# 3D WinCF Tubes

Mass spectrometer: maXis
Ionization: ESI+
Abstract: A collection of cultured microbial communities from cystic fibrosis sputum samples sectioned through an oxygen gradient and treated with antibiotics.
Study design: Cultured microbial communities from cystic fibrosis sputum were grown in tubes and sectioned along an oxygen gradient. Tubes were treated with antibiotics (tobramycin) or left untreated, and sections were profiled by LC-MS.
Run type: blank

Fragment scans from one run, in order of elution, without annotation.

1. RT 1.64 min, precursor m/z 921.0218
Product m/z,INTENSITY
195.036,100
369.327,62
559.847,61
563.984,71
566.022,71
598.895,61
599.576,57
659.725,77
856.085,87
902.930,62

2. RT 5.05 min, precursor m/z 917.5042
Product m/z,INTENSITY
179.070,88
254.082,100
298.989,60
370.708,68
411.153,63
475.812,67
784.844,65
826.772,100
828.093,65
915.284,62

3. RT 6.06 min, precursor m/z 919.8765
Product m/z,INTENSITY
132.999,83
176.070,86
289.953,65
318.994,89
344.113,100
579.901,74
590.253,67
735.000,67
739.924,69
850.964,74

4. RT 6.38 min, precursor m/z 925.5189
Product m/z,INTENSITY
168.039,11
174.889,13
238.729,15
264.853,11
338.268,13
522.272,13
708.953,12
920.465,12
922.014,100
923.014,19

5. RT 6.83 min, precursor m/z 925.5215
Product m/z,INTENSITY
135.004,24
168.041,12
254.054,12
304.916,12
337.275,23
605.114,12
750.402,13
922.018,100
923.017,37
924.017,20

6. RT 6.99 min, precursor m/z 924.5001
Product m/z,INTENSITY
174.072,8
176.062,8
240.861,10
337.271,14
339.284,8
532.156,8
557.920,7
788.511,11
789.539,8
922.010,100

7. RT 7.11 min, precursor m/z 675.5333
Product m/z,INTENSITY
177.112,13
184.073,100
185.078,11
243.228,16
272.156,16
299.883,12
313.290,17
329.247,13
337.920,13
536.500,14

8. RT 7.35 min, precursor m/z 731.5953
Product m/z,INTENSITY
97.101,14
98.986,12
134.991,16
169.210,12
183.933,15
184.074,100
239.005,12
408.919,13
548.468,16
592.539,13

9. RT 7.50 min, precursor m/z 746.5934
Product m/z,INTENSITY
121.100,8
141.070,7
184.074,100
233.174,7
267.267,8
385.277,7
603.535,17
604.537,16
605.553,11
606.560,15

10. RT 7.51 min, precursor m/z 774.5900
Product m/z,INTENSITY
125.003,13
164.013,10
184.074,100
185.074,20
195.001,18
264.274,10
285.189,11
310.208,11
339.298,10
631.548,10

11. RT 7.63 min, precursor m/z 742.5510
Product m/z,INTENSITY
155.057,15
184.074,100
321.128,12
341.300,11
391.070,14
601.517,14
602.530,17
603.535,59
604.533,13
605.548,12

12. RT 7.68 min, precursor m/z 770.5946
Product m/z,INTENSITY
86.096,15
145.106,8
184.074,100
185.079,14
196.020,8
330.278,9
416.118,7
627.531,11
726.547,8
768.575,7

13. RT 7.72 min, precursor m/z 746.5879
Product m/z,INTENSITY
184.075,100
185.076,10
195.008,6
263.241,8
306.279,7
575.502,8
577.518,6
603.537,20
604.536,8
605.547,17

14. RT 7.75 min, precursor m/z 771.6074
Product m/z,INTENSITY
98.061,12
117.998,12
184.073,100
195.003,23
204.089,11
235.237,11
264.268,10
280.263,11
505.982,11
627.525,13

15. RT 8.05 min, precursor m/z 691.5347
Product m/z,INTENSITY
92.925,10
95.087,12
121.117,13
184.075,25
284.298,9
547.470,13
549.483,50
550.515,100
551.518,31
630.455,9

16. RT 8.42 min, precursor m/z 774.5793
Product m/z,INTENSITY
184.075,100
313.272,9
359.172,8
603.529,11
759.578,10
770.605,11
771.504,11
771.641,9
772.616,21
774.576,18

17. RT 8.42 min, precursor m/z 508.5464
Product m/z,INTENSITY
88.077,8
184.100,7
191.150,9
207.076,8
223.215,7
233.250,7
271.330,9
432.070,8
506.249,8
508.545,100

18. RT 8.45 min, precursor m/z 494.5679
Product m/z,INTENSITY
95.091,15
97.101,12
147.119,12
168.038,13
233.979,12
251.040,12
252.049,12
307.108,18
427.389,12
494.567,100

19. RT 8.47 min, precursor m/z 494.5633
Product m/z,INTENSITY
123.123,13
132.987,18
181.052,13
184.076,17
205.132,13
240.270,12
242.243,13
251.046,12
363.176,23
494.566,100

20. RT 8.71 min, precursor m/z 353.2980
Product m/z,INTENSITY
77.007,10
86.096,10
149.130,10
174.059,10
184.074,100
185.077,10
213.121,11
215.887,10
228.130,10
264.270,41

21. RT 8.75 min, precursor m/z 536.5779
Product m/z,INTENSITY
184.076,16
221.132,10
264.265,9
282.289,17
283.284,10
284.302,14
299.308,11
326.341,10
534.379,9
536.576,100

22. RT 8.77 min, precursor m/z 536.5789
Product m/z,INTENSITY
121.104,11
282.279,12
284.293,18
299.164,8
299.319,11
314.026,8
355.059,8
368.228,9
479.309,8
536.577,100

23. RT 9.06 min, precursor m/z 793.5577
Product m/z,INTENSITY
184.075,100
185.076,17
605.554,41
606.556,16
651.534,23
652.529,25
656.573,16
782.560,22
790.544,20
790.622,26

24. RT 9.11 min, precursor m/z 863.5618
Product m/z,INTENSITY
83.088,17
86.098,27
91.093,19
184.073,58
286.006,18
322.009,22
535.175,17
603.531,100
675.633,26
723.517,18

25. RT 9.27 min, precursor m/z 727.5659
Product m/z,INTENSITY
146.983,25
164.008,15
184.073,100
279.265,18
337.276,14
338.281,22
340.296,15
544.513,18
685.434,18
685.589,16

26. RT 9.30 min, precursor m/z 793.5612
Product m/z,INTENSITY
184.074,100
606.553,38
650.517,17
651.534,19
652.538,17
653.547,22
789.615,18
790.547,25
790.613,22
791.603,17

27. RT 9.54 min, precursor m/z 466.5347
Product m/z,INTENSITY
153.061,11
184.074,9
242.293,8
266.088,7
314.237,8
325.277,9
406.087,9
450.502,8
464.527,10
466.536,100

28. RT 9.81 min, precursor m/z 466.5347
Product m/z,INTENSITY
165.195,5
175.176,5
214.248,8
219.111,5
271.323,4
280.279,5
282.276,5
294.243,5
429.355,5
466.535,100

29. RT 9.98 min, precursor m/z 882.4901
Product m/z,INTENSITY
184.073,15
207.996,11
258.969,12
283.020,17
305.983,100
306.978,21
700.630,12
725.562,16
880.477,15
880.737,12

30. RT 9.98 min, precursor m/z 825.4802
Product m/z,INTENSITY
147.047,14
173.022,13
184.075,100
206.053,29
305.981,91
306.982,19
419.246,14
726.553,15
796.088,16
825.491,21

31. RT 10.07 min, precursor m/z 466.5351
Product m/z,INTENSITY
114.860,3
148.005,3
196.973,2
215.253,3
258.288,3
283.925,3
291.749,3
297.166,3
354.800,2
466.535,100

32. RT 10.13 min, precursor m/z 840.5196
Product m/z,INTENSITY
184.074,100
185.074,13
438.370,15
577.515,17
666.471,13
779.646,13
780.552,41
781.559,29
782.559,18
783.573,14

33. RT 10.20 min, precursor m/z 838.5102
Product m/z,INTENSITY
184.072,100
184.109,14
721.484,13
723.494,18
780.543,31
781.553,16
782.555,18
783.575,14
835.602,14
836.661,21

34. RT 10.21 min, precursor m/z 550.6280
Product m/z,INTENSITY
89.061,14
144.911,16
209.077,14
256.264,14
281.302,12
414.404,13
494.574,13
495.573,13
547.481,12
550.632,100

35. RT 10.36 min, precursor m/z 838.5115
Product m/z,INTENSITY
184.074,100
576.513,29
721.481,24
725.558,22
768.600,21
779.625,23
780.548,53
781.553,38
782.559,36
836.663,56

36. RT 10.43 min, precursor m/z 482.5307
Product m/z,INTENSITY
86.105,13
90.977,11
227.263,14
254.291,18
283.321,11
441.305,15
464.524,13
465.519,12
480.551,100
482.531,97

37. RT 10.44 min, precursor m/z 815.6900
Product m/z,INTENSITY
184.074,100
185.077,13
252.271,12
264.270,19
265.269,8
616.601,10
618.619,7
634.608,7
758.568,7
796.676,7

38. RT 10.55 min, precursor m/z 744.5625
Product m/z,INTENSITY
184.073,100
261.280,6
385.266,7
599.495,11
601.522,11
602.520,6
603.535,12
604.541,8
605.553,19
617.509,9

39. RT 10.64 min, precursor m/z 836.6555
Product m/z,INTENSITY
184.075,100
215.151,13
299.057,15
356.067,36
357.060,21
721.486,13
722.473,15
780.557,43
782.556,13
836.660,31

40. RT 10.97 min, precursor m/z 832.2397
Product m/z,INTENSITY
299.062,18
355.073,100
356.072,43
357.073,17
504.109,20
577.126,26
769.481,20
829.543,17
830.579,21
832.242,25

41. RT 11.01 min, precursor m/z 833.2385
Product m/z,INTENSITY
149.045,20
184.075,37
239.096,17
281.053,19
355.071,100
356.073,40
357.078,24
359.033,31
415.040,50
431.076,21

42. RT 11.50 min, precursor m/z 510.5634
Product m/z,INTENSITY
254.286,9
256.263,15
274.276,9
282.316,19
284.295,23
469.382,9
470.380,13
492.546,14
508.580,100
510.564,48

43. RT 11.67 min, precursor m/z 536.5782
Product m/z,INTENSITY
148.034,11
162.998,11
242.934,11
281.339,14
282.278,42
282.312,16
283.285,18
309.274,19
520.588,11
536.582,100

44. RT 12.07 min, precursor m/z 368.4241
Product m/z,INTENSITY
104.008,12
162.995,12
184.891,11
240.149,11
255.189,10
271.163,13
324.328,32
325.338,11
366.266,13
368.424,100

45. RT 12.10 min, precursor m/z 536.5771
Product m/z,INTENSITY
160.031,14
184.980,16
254.293,31
282.271,20
282.292,16
299.301,23
327.333,24
533.550,25
534.558,19
536.575,100

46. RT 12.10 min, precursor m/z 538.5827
Product m/z,INTENSITY
176.993,17
225.963,18
254.283,18
282.276,56
284.298,23
284.328,18
347.264,18
465.542,15
518.460,16
536.575,100

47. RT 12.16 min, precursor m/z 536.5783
Product m/z,INTENSITY
86.063,13
147.011,18
256.261,12
264.265,13
266.857,12
282.281,33
283.284,19
284.291,22
493.559,13
536.578,100

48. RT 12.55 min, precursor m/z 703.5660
Product m/z,INTENSITY
184.071,100
185.076,10
186.076,11
213.117,10
251.928,10
339.292,10
450.858,10
461.476,10
606.584,10
703.558,15

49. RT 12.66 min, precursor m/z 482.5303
Product m/z,INTENSITY
184.984,12
210.163,12
236.037,12
254.286,21
286.307,18
464.521,24
465.533,16
480.421,12
480.552,100
482.530,94

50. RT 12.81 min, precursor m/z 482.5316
Product m/z,INTENSITY
162.050,8
226.261,7
254.286,10
282.312,7
338.389,7
411.223,7
464.521,19
465.538,7
480.552,100
482.534,44

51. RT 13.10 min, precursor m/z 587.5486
Product m/z,INTENSITY
162.050,14
166.131,12
189.014,13
190.029,14
216.956,14
261.952,13
284.813,12
317.058,12
368.109,14
587.546,100

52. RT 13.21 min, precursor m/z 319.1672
Product m/z,INTENSITY
107.060,13
212.107,15
213.114,32
214.113,9
236.106,21
237.115,10
238.111,19
261.109,12
278.136,18
319.169,100
